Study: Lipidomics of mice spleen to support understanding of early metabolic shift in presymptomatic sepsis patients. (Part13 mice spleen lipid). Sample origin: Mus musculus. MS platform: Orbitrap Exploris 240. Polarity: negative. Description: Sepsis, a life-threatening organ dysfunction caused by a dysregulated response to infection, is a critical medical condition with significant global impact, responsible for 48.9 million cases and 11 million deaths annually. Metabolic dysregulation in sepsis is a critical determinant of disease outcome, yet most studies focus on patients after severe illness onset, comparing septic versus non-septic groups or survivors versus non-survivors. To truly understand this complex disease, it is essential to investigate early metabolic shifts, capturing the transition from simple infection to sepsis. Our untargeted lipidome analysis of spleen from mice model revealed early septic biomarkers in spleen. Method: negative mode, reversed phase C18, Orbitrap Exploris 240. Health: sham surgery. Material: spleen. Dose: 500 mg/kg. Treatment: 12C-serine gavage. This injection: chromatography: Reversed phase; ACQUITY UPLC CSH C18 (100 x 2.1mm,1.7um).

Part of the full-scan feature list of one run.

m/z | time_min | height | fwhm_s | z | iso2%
807.103 | 13.06 | 2.4e5 | 5 | - | -
1037.195 | 13.07 | 4.9e5 | 6 | 1 | 89
1139.069 | 13.07 | 2.5e5 | 23 | 1 | -
1092.152 | 13.07 | 2.4e5 | 6 | - | -
1136.068 | 13.07 | 2.2e5 | 18 | - | -
1064.137 | 13.08 | 1.2e6 | 8 | 1 | 43
1114.131 | 13.08 | 3.6e5 | 12 | 1 | 89
1127.171 | 13.08 | 3.0e5 | 17 | - | -
1062.139 | 13.09 | 1.5e6 | 8 | - | -
1088.151 | 13.09 | 8.3e5 | 6 | 1 | 86
1160.052 | 13.09 | 6.7e5 | 7 | 1 | 109
1145.137 | 13.09 | 3.1e5 | 5 | - | -
1242.074 | 13.09 | 2.9e5 | 6 | 1 | 84
1017.197 | 13.09 | 2.8e5 | 8 | 1 | -
1140.154 | 13.10 | 1.9e6 | 8 | - | -
1250.105 | 13.10 | 3.4e5 | 4 | 1 | -
1229.205 | 13.12 | 7.3e5 | 5 | 1 | -
1151.188 | 13.12 | 6.1e5 | 6 | - | -
325.184 | 13.12 | 4.9e5 | 15 | 1 | -
1156.187 | 13.12 | 4.2e5 | 6 | 1 | -
1351.135 | 13.12 | 3.3e5 | 4 | 1 | 65
1191.096 | 13.12 | 3.0e5 | 5 | - | -
1182.203 | 13.12 | 2.6e5 | 5 | 1 | -
919.187 | 13.12 | 2.2e5 | 3 | - | -
1192.095 | 13.13 | 4.4e5 | 3 | 1 | -
917.186 | 13.13 | 3.4e5 | 3 | - | -
1294.163 | 13.13 | 3.0e5 | 3 | - | -
1096.217 | 13.13 | 2.1e5 | 5 | - | -
683.172 | 13.14 | 9.4e5 | 3 | 1 | 43
339.199 | 13.14 | 4.2e5 | 7 | - | -
1180.126 | 13.15 | 2.2e6 | 10 | 1 | -
1235.143 | 13.15 | 1.5e6 | 7 | 1 | -
1189.157 | 13.15 | 1.4e6 | 2 | - | -
1183.123 | 13.15 | 9.6e5 | 11 | 1 | -
1225.182 | 13.15 | 3.5e5 | 5 | - | -
242.943 | 13.16 | 8.2e5 | 69 | - | -
879.213 | 13.17 | 1.5e6 | 3 | - | -
878.217 | 13.17 | 1.4e6 | 5 | - | -
1133.249 | 13.17 | 1.4e6 | 5 | 1 | 74
1146.092 | 13.17 | 1.2e6 | 5 | 1 | -
1217.107 | 13.17 | 9.3e5 | 5 | 1 | -
1145.091 | 13.17 | 8.0e5 | 8 | - | -
311.169 | 13.17 | 6.1e5 | 19 | - | -
203.074 | 13.18 | 1.9e6 | 5 | - | -
1182.124 | 13.18 | 1.6e6 | 11 | - | -
803.196 | 13.18 | 1.4e6 | 5 | 1 | -
877.213 | 13.18 | 1.2e6 | 4 | - | -
1145.162 | 13.18 | 1.1e6 | 3 | - | -
275.322 | 13.18 | 7.6e5 | 3 | - | -
274.822 | 13.18 | 7.2e5 | 4 | - | -
1213.253 | 13.18 | 5.5e5 | 5 | - | -
1173.235 | 13.20 | 2.0e6 | 8 | 1 | -
981.116 | 13.20 | 1.4e6 | 5 | 1 | 74
1239.145 | 13.20 | 1.3e6 | 8 | 1 | -
275.073 | 13.20 | 9.2e5 | 3 | - | -
1195.157 | 13.20 | 8.6e5 | 5 | - | -
1227.151 | 13.20 | 8.0e5 | 5 | - | -
812.540 | 13.20 | 7.5e5 | 5 | - | -
1185.122 | 13.20 | 6.3e5 | 8 | - | -
935.111 | 13.21 | 2.0e6 | 6 | - | -
1164.214 | 13.21 | 1.5e6 | 5 | - | -
921.150 | 13.21 | 1.3e6 | 3 | 1 | 65
1098.207 | 13.21 | 9.3e5 | 5 | - | -
1043.178 | 13.21 | 8.8e5 | 5 | 1 | -
201.071 | 13.21 | 8.7e5 | 5 | - | -
985.114 | 13.21 | 6.2e5 | 4 | - | -
1161.216 | 13.22 | 2.0e6 | 4 | - | -
1230.207 | 13.22 | 1.2e6 | 2 | - | -
1198.186 | 13.22 | 1.1e6 | 9 | - | -
1189.158 | 13.23 | 1.6e6 | 7 | 1 | 73
1225.182 | 13.23 | 7.8e5 | 8 | - | -
813.545 | 13.23 | 5.8e5 | 2 | - | -
1200.192 | 13.24 | 5.7e5 | 4 | 1 | -
1381.856 | 13.24 | 3.5e5 | 4 | - | -
995.077 | 13.25 | 5.4e5 | 5 | - | -
1201.115 | 13.26 | 4.3e5 | 3 | - | -
1025.239 | 13.26 | 3.3e5 | 3 | - | -
1188.159 | 13.27 | 1.4e6 | 14 | - | -
1213.155 | 13.27 | 1.2e6 | 20 | 1 | -
778.575 | 13.27 | 1.1e6 | 5 | 1 | -
997.077 | 13.27 | 4.5e5 | 5 | 1 | -
1221.186 | 13.28 | 1.4e6 | 12 | 1 | -
1289.171 | 13.28 | 1.2e6 | 14 | 1 | -
1211.156 | 13.28 | 8.0e5 | 15 | 1 | -
843.659 | 13.28 | 4.3e5 | 4 | 1 | -
817.644 | 13.28 | 3.9e5 | 5 | 1 | -
801.126 | 13.28 | 2.7e5 | 7 | - | -
1057.224 | 13.29 | 7.0e5 | 5 | 1 | 93
857.674 | 13.29 | 4.2e5 | 5 | 1 | -
820.586 | 13.29 | 4.2e5 | 3 | - | -
1061.218 | 13.29 | 3.7e5 | 3 | - | -
1226.180 | 13.29 | 3.2e5 | 7 | 1 | -
794.570 | 13.29 | 3.0e5 | 5 | - | -
1036.181 | 13.29 | 2.6e5 | 5 | - | -
1083.186 | 13.30 | 1.5e6 | 4 | 1 | -
972.189 | 13.30 | 1.4e6 | 3 | - | -
949.164 | 13.30 | 1.2e6 | 7 | 1 | 85
881.141 | 13.30 | 9.1e5 | 3 | 1 | -
1041.202 | 13.30 | 8.3e5 | 8 | 1 | -
1033.187 | 13.30 | 6.9e5 | 4 | - | -
1007.166 | 13.30 | 6.3e5 | 5 | - | -
1039.211 | 13.30 | 5.9e5 | 7 | 1 | -
965.323 | 13.30 | 4.1e5 | 3 | - | -
1134.229 | 13.30 | 3.6e5 | 5 | 1 | 58
371.065 | 13.30 | 3.3e5 | 6 | - | -
594.123 | 13.30 | 2.6e5 | 7 | - | -
852.656 | 13.32 | 1.4e6 | 4 | 1 | 12
770.570 | 13.32 | 5.4e5 | 5 | - | -
1319.269 | 13.32 | 2.1e5 | 3 | - | -
804.591 | 13.32 | 2.1e5 | 5 | - | -
1292.169 | 13.33 | 1.2e6 | 10 | 1 | 61
842.627 | 13.33 | 5.3e5 | 3 | - | -
1071.097 | 13.33 | 2.7e5 | 6 | - | -
1131.246 | 13.33 | 2.4e5 | 7 | - | -
206.973 | 13.34 | 8.3e5 | 21 | - | -
1215.154 | 13.34 | 6.8e5 | 15 | - | -
1240.170 | 13.34 | 6.5e5 | 13 | 1 | -
1133.232 | 13.34 | 3.5e5 | 6 | - | -
1132.245 | 13.34 | 2.9e5 | 5 | - | -
221.025 | 13.34 | 2.3e5 | 12 | - | -
1261.137 | 13.35 | 2.2e5 | 4 | - | -
1234.191 | 13.36 | 7.0e5 | 14 | - | -
1252.103 | 13.36 | 5.0e5 | 8 | 1 | -
1251.106 | 13.36 | 3.7e5 | 7 | - | -
1351.133 | 13.36 | 2.8e5 | 7 | - | -
1090.153 | 13.37 | 2.0e6 | 6 | 1 | -
1239.166 | 13.37 | 7.3e5 | 12 | - | -
1026.051 | 13.37 | 6.0e5 | 4 | 1 | -
1118.056 | 13.37 | 3.4e5 | 6 | - | -
609.557 | 13.37 | 3.0e5 | 7 | - | -
1093.151 | 13.38 | 9.0e5 | 6 | - | -
1242.076 | 13.38 | 5.3e5 | 6 | - | -
818.158 | 13.38 | 3.7e5 | 8 | 1 | -
1244.073 | 13.38 | 3.3e5 | 9 | - | -
1310.172 | 13.38 | 2.4e5 | 4 | - | -
372.901 | 13.38 | 2.2e5 | 13 | - | -
1098.209 | 13.39 | 8.3e5 | 5 | - | -
1170.083 | 13.39 | 5.4e5 | 5 | - | -
1115.056 | 13.39 | 4.5e5 | 5 | 1 | -
1250.105 | 13.39 | 3.7e5 | 13 | - | -
1254.100 | 13.39 | 3.7e5 | 8 | - | -
1174.194 | 13.39 | 3.5e5 | 7 | - | -
1135.134 | 13.39 | 2.3e5 | 7 | - | -
1260.137 | 13.39 | 2.2e5 | 6 | - | -
1105.142 | 13.39 | 2.2e5 | 8 | - | -
953.123 | 13.40 | 1.6e6 | 5 | 1 | 70
1249.198 | 13.40 | 3.4e5 | 9 | - | -
1241.078 | 13.40 | 3.3e5 | 10 | - | -
1194.099 | 13.40 | 3.1e5 | 8 | - | -
1312.071 | 13.40 | 2.8e5 | 6 | - | -
1161.144 | 13.40 | 2.7e5 | 10 | 1 | -
227.494 | 13.40 | 2.2e5 | 11 | - | -
1089.152 | 13.41 | 2.0e6 | 4 | - | -
1162.054 | 13.41 | 1.7e6 | 5 | 1 | 45
1160.055 | 13.41 | 1.4e6 | 5 | 1 | -
1152.024 | 13.41 | 7.3e5 | 5 | 1 | 67
1094.150 | 13.41 | 7.0e5 | 6 | 1 | 79
792.612 | 13.41 | 6.7e5 | 6 | 1 | -
1026.021 | 13.41 | 6.3e5 | 4 | 1 | -
1026.304 | 13.41 | 5.9e5 | 4 | 1 | -
1117.055 | 13.41 | 5.0e5 | 7 | - | -
843.659 | 13.41 | 4.2e5 | 3 | - | -
1150.026 | 13.41 | 3.7e5 | 5 | - | -
1192.096 | 13.41 | 3.4e5 | 8 | - | -
1181.197 | 13.42 | 8.4e5 | 14 | - | -
1092.156 | 13.42 | 7.7e5 | 6 | - | -
802.576 | 13.42 | 7.0e5 | 4 | 1 | -
846.562 | 13.42 | 6.0e5 | 3 | 1 | -
1151.027 | 13.42 | 5.3e5 | 5 | - | -
1171.084 | 13.42 | 5.0e5 | 5 | 1 | 64
981.117 | 13.42 | 3.0e5 | 6 | 1 | 110
1282.153 | 13.42 | 2.4e5 | 9 | - | -
743.139 | 13.44 | 1.6e6 | 3 | 1 | 53
1019.222 | 13.44 | 8.4e5 | 3 | 1 | -
1250.200 | 13.44 | 4.3e5 | 3 | - | -
1022.219 | 13.44 | 4.2e5 | 3 | - | -
833.188 | 13.44 | 3.9e5 | 3 | - | -
941.205 | 13.45 | 4.5e5 | 3 | 1 | 93
235.926 | 13.45 | 3.6e5 | 19 | - | -
727.108 | 13.45 | 3.0e5 | 8 | - | -
986.229 | 13.45 | 2.8e5 | 3 | - | -
910.655 | 13.46 | 2.6e5 | 5 | - | -
1090.060 | 13.48 | 1.5e6 | 5 | 1 | -
1024.177 | 13.48 | 1.1e6 | 8 | - | -
692.340 | 13.48 | 3.2e5 | 3 | - | -
1056.092 | 13.48 | 3.0e5 | 3 | - | -
1033.184 | 13.49 | 2.2e6 | 5 | 1 | 64
1152.189 | 13.49 | 1.9e6 | 13 | - | -
1215.135 | 13.49 | 7.2e5 | 3 | 1 | 76
1185.185 | 13.49 | 7.2e5 | 4 | 1 | 86
1243.077 | 13.49 | 5.0e5 | 7 | - | -
378.918 | 13.49 | 4.9e5 | 6 | - | -
1057.090 | 13.49 | 4.6e5 | 5 | - | -
881.142 | 13.50 | 1.5e6 | 4 | - | -
1110.118 | 13.50 | 1.3e6 | 5 | 1 | 66
1206.097 | 13.50 | 1.1e6 | 3 | 1 | 56
1204.098 | 13.50 | 7.4e5 | 5 | 1 | -
1127.174 | 13.50 | 2.9e5 | 8 | - | -
1104.159 | 13.50 | 2.6e5 | 6 | - | -
1059.089 | 13.50 | 2.6e5 | 5 | - | -
